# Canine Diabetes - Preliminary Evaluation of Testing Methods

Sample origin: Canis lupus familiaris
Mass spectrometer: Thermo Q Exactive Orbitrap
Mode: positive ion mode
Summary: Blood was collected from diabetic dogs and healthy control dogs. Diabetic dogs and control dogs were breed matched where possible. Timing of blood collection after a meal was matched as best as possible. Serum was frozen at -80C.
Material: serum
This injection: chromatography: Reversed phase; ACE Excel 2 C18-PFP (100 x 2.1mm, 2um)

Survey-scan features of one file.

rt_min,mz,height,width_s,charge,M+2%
9.41,516.298,5.0e5,3,1,-
9.41,95.044,2.6e5,12,-,-
9.41,498.287,9.6e4,3,-,-
9.42,322.179,1.8e5,3,-,-
9.44,267.120,2.6e5,3,-,-
9.44,79.018,2.3e5,16,-,-
9.44,290.195,9.1e4,5,-,-
9.44,262.164,8.6e4,4,-,-
9.45,216.159,4.3e5,3,-,-
9.45,384.294,2.0e5,6,1,-
9.45,389.250,1.3e5,6,1,-
9.45,367.268,9.5e4,6,-,-
9.45,91.504,9.4e4,8,-,-
9.46,345.226,3.7e5,4,1,-
9.46,212.604,1.4e5,5,-,-
9.46,214.122,9.2e4,3,-,-
9.48,239.125,2.9e5,5,1,-
9.48,90.008,9.4e4,63,-,-
9.49,374.252,8.4e4,3,-,-
9.50,90.507,2.6e5,17,-,-
9.50,327.216,2.5e5,4,1,-
9.50,367.208,1.1e5,6,-,-
9.52,83.517,2.5e5,10,-,-
9.52,88.509,9.4e4,9,-,-
9.52,291.194,9.0e4,5,-,-
9.53,516.298,2.7e5,4,1,-
9.53,498.287,2.3e5,4,-,-
9.53,91.504,1.1e5,4,-,-
9.53,249.109,9.3e4,4,-,-
9.53,112.028,8.1e4,49,-,-
9.54,194.081,6.7e5,3,-,-
9.54,218.211,3.3e5,3,-,-
9.54,73.532,1.4e5,8,-,-
9.54,695.378,1.1e5,4,-,-
9.54,480.277,1.1e5,4,-,-
9.54,441.245,1.0e5,4,-,-
9.54,716.298,9.9e4,3,-,-
9.56,273.138,3.4e5,4,1,-
9.56,220.169,1.4e5,3,-,-
9.57,201.112,9.6e4,3,-,-
